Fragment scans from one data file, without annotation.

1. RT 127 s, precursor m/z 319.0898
156.0628 = 100, 186.0169 = 94, 216.9803 = 51, 162.9739 = 17, 114.8474 = 10, 246.8495 = 10

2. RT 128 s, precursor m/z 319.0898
84.9596 = 100, 220.0671 = 45

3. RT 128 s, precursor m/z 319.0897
156.0626 = 100, 186.0164 = 98, 180.9846 = 23, 216.9689 = 20, 216.9914 = 20, 272.7973 = 11

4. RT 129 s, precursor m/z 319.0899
156.0633 = 100, 186.0157 = 48, 180.9835 = 28, 174.2185 = 25, 295.3051 = 24, 84.9597 = 23, 223.0553 = 21

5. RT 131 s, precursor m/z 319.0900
186.0171 = 100, 156.0636 = 86, 180.9842 = 83, 195.1529 = 45, 151.0965 = 42

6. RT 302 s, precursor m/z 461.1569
333.0374 = 100, 389.1001 = 14, 132.0726 = 4, 399.8304 = 4, 142.0368 = 3

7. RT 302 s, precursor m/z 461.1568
220.0757 = 100, 132.0455 = 98, 174.0385 = 94, 74.9499 = 91, 443.8872 = 88, 112.1273 = 84

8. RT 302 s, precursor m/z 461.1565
333.0373 = 100, 389.0992 = 76, 461.1573 = 18, 405.8128 = 5, 347.3972 = 4

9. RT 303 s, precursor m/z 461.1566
333.0365 = 100, 389.0973 = 9, 220.0670 = 7, 167.1227 = 4, 242.0578 = 4, 207.9153 = 4, 249.7395 = 4, 93.9593 = 4

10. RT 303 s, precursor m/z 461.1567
333.0371 = 100, 389.1002 = 81, 461.1562 = 16, 304.2616 = 5, 166.8901 = 4

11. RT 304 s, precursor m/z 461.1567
333.0368 = 100, 389.1029 = 7, 220.0650 = 5, 159.8804 = 4

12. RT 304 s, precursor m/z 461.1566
220.0726 = 100, 394.4118 = 58, 433.0826 = 57, 69.9182 = 52

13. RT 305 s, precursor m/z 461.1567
333.0368 = 100, 389.0992 = 84, 461.1558 = 21, 70.0626 = 5

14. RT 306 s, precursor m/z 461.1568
333.0372 = 100, 389.0998 = 83, 461.1555 = 17, 304.2706 = 7, 363.9444 = 5, 61.9244 = 5, 215.8353 = 5, 384.7938 = 5, 296.0752 = 4

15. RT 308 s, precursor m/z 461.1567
333.0370 = 100, 220.0755 = 13, 389.1004 = 8, 62.0117 = 7, 220.7962 = 6, 306.0130 = 6, 395.9972 = 6, 194.8743 = 6, 205.2403 = 6, 249.9986 = 6

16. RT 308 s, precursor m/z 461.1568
220.0644 = 100, 137.0471 = 89, 207.9543 = 83, 247.9063 = 82, 68.8937 = 78, 113.0733 = 73

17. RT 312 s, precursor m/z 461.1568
333.0366 = 100, 389.1021 = 10, 220.0696 = 10, 338.3973 = 6, 256.1717 = 6, 66.9718 = 6, 150.9887 = 6, 144.8889 = 5

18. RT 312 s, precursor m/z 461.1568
333.0370 = 100, 389.0988 = 90, 461.1588 = 9, 108.1161 = 7, 145.9346 = 6

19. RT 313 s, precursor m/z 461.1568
333.0373 = 100, 389.0977 = 13, 55.8752 = 7, 123.3508 = 6, 64.2627 = 6, 55.4532 = 6, 54.5812 = 6

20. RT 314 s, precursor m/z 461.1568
220.0701 = 100, 55.8834 = 79, 64.2827 = 75, 91.3186 = 73, 147.6283 = 73, 66.3125 = 72, 50.3283 = 67, 186.6909 = 66, 243.6580 = 65, 56.8625 = 65, 84.3374 = 60

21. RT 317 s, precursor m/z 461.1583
389.0985 = 100, 333.0358 = 95, 351.1230 = 17, 295.0597 = 14, 461.1526 = 10, 454.7054 = 7, 81.9693 = 7

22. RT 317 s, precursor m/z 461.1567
333.0362 = 100, 295.0600 = 51, 389.0981 = 12, 233.0803 = 11, 220.0686 = 9, 351.1223 = 7, 178.9855 = 6, 313.1522 = 6, 59.0204 = 6

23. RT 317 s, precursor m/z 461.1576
195.0288 = 100, 295.0605 = 94, 343.0428 = 43, 74.0550 = 41, 92.9032 = 40

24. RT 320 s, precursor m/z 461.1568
220.0662 = 100, 440.3607 = 65, 368.9902 = 61, 216.8049 = 59

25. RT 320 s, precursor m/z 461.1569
389.0999 = 100, 333.0381 = 97, 461.1557 = 14, 84.0942 = 6, 165.8424 = 6

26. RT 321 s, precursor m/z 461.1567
333.0369 = 100, 389.0995 = 83, 461.1563 = 25, 304.2545 = 5

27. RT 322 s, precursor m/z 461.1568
220.0748 = 100, 275.2338 = 87, 202.8897 = 77, 84.1072 = 73, 55.0536 = 63, 207.8377 = 62

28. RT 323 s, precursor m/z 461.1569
333.0370 = 100, 389.0994 = 95, 461.1556 = 21, 304.2576 = 8, 366.7759 = 5, 142.9719 = 5, 197.1969 = 5, 51.0467 = 4

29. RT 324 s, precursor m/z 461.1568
333.0370 = 100, 389.0986 = 79, 461.1553 = 20, 382.8571 = 5, 198.8053 = 4, 139.8336 = 4, 370.3401 = 4

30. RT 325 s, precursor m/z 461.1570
220.0627 = 100, 52.9745 = 99, 148.9264 = 95, 57.9959 = 86, 78.0091 = 86

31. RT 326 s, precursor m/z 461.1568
333.0371 = 100, 389.0988 = 93, 461.1560 = 21, 111.9644 = 5, 146.0285 = 5, 350.2102 = 5, 292.0115 = 5, 50.0242 = 4

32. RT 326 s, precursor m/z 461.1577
333.0371 = 100, 389.0979 = 25, 220.0723 = 7, 313.0585 = 5, 380.3727 = 4

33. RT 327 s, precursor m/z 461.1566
359.4689 = 100, 216.6995 = 94, 74.2040 = 83, 70.4636 = 79, 114.4606 = 78, 90.2692 = 78, 104.7579 = 75, 73.5672 = 74, 173.2452 = 71, 59.2491 = 68

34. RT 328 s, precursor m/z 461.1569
333.0364 = 100, 220.0799 = 6, 389.0985 = 6, 313.0652 = 5, 93.1067 = 5, 177.1326 = 5, 111.1081 = 4, 104.9215 = 4

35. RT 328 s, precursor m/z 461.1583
333.0367 = 100, 389.1000 = 83, 461.1554 = 26, 93.0803 = 4, 224.0921 = 4, 72.9126 = 4

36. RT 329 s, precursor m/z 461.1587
220.0671 = 100, 370.0659 = 97, 246.7290 = 93, 139.8450 = 86

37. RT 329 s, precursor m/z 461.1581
389.0996 = 100, 333.0362 = 92, 461.1551 = 23, 304.2587 = 8, 443.2719 = 5, 103.0344 = 4, 155.9472 = 4, 297.3667 = 4

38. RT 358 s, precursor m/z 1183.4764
83.0493 = 100, 97.0286 = 72, 250.9870 = 19, 108.9148 = 18, 165.1842 = 18, 272.7737 = 17

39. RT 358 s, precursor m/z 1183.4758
83.0492 = 100, 411.1210 = 62, 97.0283 = 43, 285.0931 = 15, 220.0683 = 13, 101.0602 = 12, 225.0726 = 11, 393.1129 = 11, 611.2224 = 10, 251.0879 = 10, 378.1414 = 9, 557.2697 = 9, 313.0869 = 9, 120.9059 = 8, 239.2746 = 7

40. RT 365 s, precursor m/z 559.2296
559.2307 = 100, 174.0286 = 57, 364.1282 = 56, 215.0013 = 26, 173.0577 = 7, 385.6965 = 5, 349.1056 = 4, 497.4365 = 4, 69.9667 = 4, 180.7795 = 4

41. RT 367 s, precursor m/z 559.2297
559.2300 = 100, 364.1269 = 40, 214.9860 = 37, 174.0287 = 35, 215.0129 = 19, 466.6982 = 7

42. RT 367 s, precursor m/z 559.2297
220.0788 = 100, 175.8249 = 62, 517.8821 = 56, 398.8320 = 55, 420.7522 = 51

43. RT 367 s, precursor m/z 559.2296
220.0693 = 100, 174.0283 = 81, 359.7553 = 67, 332.1686 = 64, 281.2433 = 62, 107.0323 = 58

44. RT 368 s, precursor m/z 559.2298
215.0004 = 100, 559.2288 = 87, 174.0284 = 53, 364.1277 = 22, 79.0594 = 12, 96.9610 = 12, 72.9253 = 11

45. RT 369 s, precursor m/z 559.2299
220.0846 = 100, 533.2321 = 62, 495.2286 = 60, 209.8244 = 54

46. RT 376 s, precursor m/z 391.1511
238.9950 = 100, 254.0184 = 89, 89.0596 = 11, 216.1289 = 10, 254.0484 = 3, 304.2523 = 2, 257.0045 = 2, 311.7918 = 2

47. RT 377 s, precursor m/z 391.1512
238.9954 = 100, 254.0181 = 15, 220.0647 = 9, 89.0594 = 8, 361.0103 = 7

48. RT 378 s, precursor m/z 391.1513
238.9961 = 100, 254.0184 = 26, 220.0656 = 20, 149.0237 = 18, 292.8429 = 13

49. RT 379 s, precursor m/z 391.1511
238.9952 = 100, 254.0186 = 90, 216.1371 = 26, 186.9785 = 6, 107.8543 = 6, 124.8282 = 5

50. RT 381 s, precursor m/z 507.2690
195.0028 = 100, 313.2723 = 92, 215.2393 = 49, 176.9923 = 47, 215.2667 = 35, 50.0663 = 9

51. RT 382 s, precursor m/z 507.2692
57.0702 = 100, 176.9921 = 53, 71.0855 = 50, 313.2729 = 46, 220.0749 = 45, 195.0027 = 42, 505.0345 = 31, 118.0578 = 31, 305.9280 = 29, 208.0556 = 28, 385.4030 = 28, 74.0439 = 25

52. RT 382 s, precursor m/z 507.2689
195.0029 = 100, 313.2735 = 88, 176.9920 = 54, 215.2452 = 40, 304.2617 = 11, 98.0861 = 8, 71.0861 = 8, 74.9911 = 8, 57.9007 = 8, 179.1070 = 8, 95.0858 = 7, 272.0163 = 7, 62.9931 = 7, 71.9762 = 7, 84.8646 = 6

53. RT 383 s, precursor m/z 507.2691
57.0703 = 100, 220.0669 = 59, 375.8788 = 57, 476.2502 = 56, 208.1658 = 56, 148.0655 = 54

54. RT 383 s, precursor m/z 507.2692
195.0028 = 100, 313.2736 = 83, 176.9922 = 46, 215.2540 = 37, 507.2651 = 8, 81.0703 = 6, 378.6900 = 5, 71.0856 = 5, 87.0518 = 4

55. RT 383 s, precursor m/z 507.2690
57.0702 = 100, 195.0029 = 99, 313.2735 = 85, 176.9926 = 73, 95.0858 = 31, 71.0858 = 31, 220.0811 = 27, 81.0699 = 26, 85.1011 = 25, 109.1017 = 23, 57.0339 = 22, 224.0844 = 22, 83.0856 = 22, 278.2649 = 21, 215.2497 = 19, 73.0437 = 18, 318.2252 = 18, 52.0567 = 18

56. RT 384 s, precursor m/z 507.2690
57.0702 = 100, 220.0683 = 35, 71.0855 = 27, 81.0703 = 26, 253.9147 = 22

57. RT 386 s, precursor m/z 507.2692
57.0702 = 100, 67.0544 = 34, 71.0854 = 32, 220.0809 = 23, 242.8007 = 19, 169.8721 = 17

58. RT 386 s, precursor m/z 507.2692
195.0027 = 100, 313.2736 = 95, 176.9924 = 56, 215.2474 = 24, 57.0701 = 8, 95.0856 = 7, 269.0392 = 7, 215.2725 = 6, 71.0856 = 6, 83.0855 = 6, 304.2660 = 5, 304.2314 = 4, 85.1009 = 4, 296.2344 = 4, 102.9356 = 4, 81.0700 = 4, 106.8686 = 3

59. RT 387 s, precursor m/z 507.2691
195.0027 = 100, 313.2737 = 76, 176.9924 = 55, 215.2568 = 26, 71.0855 = 15, 57.0700 = 9, 269.0392 = 6, 507.2653 = 6, 215.2753 = 6, 415.2250 = 5, 95.0855 = 5, 304.2379 = 5, 318.9752 = 4, 81.0696 = 4, 54.0106 = 3

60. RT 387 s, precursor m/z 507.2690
57.0702 = 100, 55.0545 = 25, 220.0802 = 22, 95.0859 = 20, 290.0795 = 16, 255.2539 = 16, 156.1479 = 15, 57.0340 = 14

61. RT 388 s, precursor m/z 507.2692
195.0027 = 100, 313.2737 = 89, 176.9925 = 51, 215.2556 = 24, 71.0855 = 13, 269.0403 = 7, 433.2309 = 6, 85.1010 = 6, 507.2654 = 6, 95.0853 = 5, 415.2219 = 5, 109.1011 = 5, 57.0701 = 5, 211.1916 = 4, 115.0362 = 4, 426.1667 = 4, 133.9985 = 3, 304.2458 = 3

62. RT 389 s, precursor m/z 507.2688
195.0029 = 100, 313.2734 = 87, 176.9921 = 44, 215.2557 = 22, 71.0854 = 7, 57.0701 = 7, 415.2230 = 6, 269.0396 = 6, 433.2307 = 5, 81.0697 = 5, 85.1009 = 5, 95.0855 = 4, 109.1012 = 4, 507.2659 = 4, 229.8197 = 3, 373.8636 = 3, 306.9764 = 3, 90.1268 = 3

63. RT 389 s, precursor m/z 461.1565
333.0362 = 100, 220.0856 = 13, 143.8148 = 7, 386.3864 = 7, 410.4343 = 7

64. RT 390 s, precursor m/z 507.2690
195.0029 = 100, 313.2739 = 88, 176.9921 = 50, 415.2225 = 16, 215.2460 = 14, 215.2738 = 9, 85.1012 = 6, 304.2582 = 5, 57.0703 = 5, 71.0858 = 5, 83.0859 = 4, 95.0859 = 4, 131.1599 = 4

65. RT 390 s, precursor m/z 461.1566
333.0363 = 100, 389.0977 = 88, 461.1569 = 15, 220.0753 = 12, 268.2144 = 10, 51.9634 = 9, 385.1237 = 9, 219.9404 = 8

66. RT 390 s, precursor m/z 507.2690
57.0701 = 100, 220.0874 = 29, 57.0336 = 25, 71.0856 = 20, 212.8758 = 17, 93.1132 = 13

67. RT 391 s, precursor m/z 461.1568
186.3632 = 100, 220.0742 = 97, 315.4551 = 76, 98.1327 = 76, 94.6494 = 76, 185.5287 = 74, 83.1767 = 72, 317.2645 = 71, 70.1220 = 65

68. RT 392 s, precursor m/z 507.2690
57.0701 = 100, 176.9926 = 79, 195.0031 = 78, 313.2735 = 65, 71.0856 = 52, 85.1015 = 39, 95.0857 = 18, 109.1014 = 16, 220.0787 = 14, 139.0449 = 12, 138.8585 = 12, 57.0336 = 11, 312.9990 = 11, 227.2031 = 11, 302.0532 = 10

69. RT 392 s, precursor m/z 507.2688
57.0701 = 100, 71.0857 = 23, 69.0700 = 18, 95.0857 = 15, 220.0914 = 15, 420.7599 = 14, 132.1642 = 13, 145.8509 = 12

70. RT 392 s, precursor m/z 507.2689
313.2729 = 100, 195.0029 = 97, 176.9922 = 66, 215.2588 = 26, 269.0403 = 8, 57.0700 = 7, 71.0856 = 6, 304.2498 = 5, 95.0855 = 5, 109.1014 = 5, 97.1008 = 4, 83.0854 = 4, 151.8761 = 4, 85.1012 = 4, 137.1087 = 4, 59.8904 = 3, 113.9602 = 3

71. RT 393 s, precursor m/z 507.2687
57.0702 = 100, 195.0035 = 92, 176.9921 = 83, 71.0857 = 79, 313.2734 = 63, 85.1013 = 61, 95.0857 = 53, 83.0856 = 30, 69.0699 = 23, 123.1173 = 18, 81.0697 = 18, 55.0547 = 17, 304.2397 = 15, 330.1951 = 15, 363.2795 = 14, 391.1684 = 13

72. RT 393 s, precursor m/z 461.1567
333.0371 = 100, 220.0935 = 12, 389.0939 = 9, 324.1586 = 9, 138.9684 = 8, 175.9724 = 8, 345.2440 = 8, 259.8032 = 8, 140.0088 = 8

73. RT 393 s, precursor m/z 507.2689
57.0702 = 100, 95.0857 = 27, 220.0870 = 25, 71.0856 = 21, 173.9768 = 21, 98.0536 = 18

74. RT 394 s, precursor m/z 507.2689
195.0029 = 100, 313.2739 = 85, 176.9922 = 52, 215.2484 = 14, 215.2738 = 10, 71.0855 = 7, 269.0407 = 6, 57.0701 = 6, 95.0856 = 5, 415.2224 = 5, 109.1010 = 4, 304.2409 = 4, 81.0699 = 4, 92.0988 = 3, 146.0252 = 3
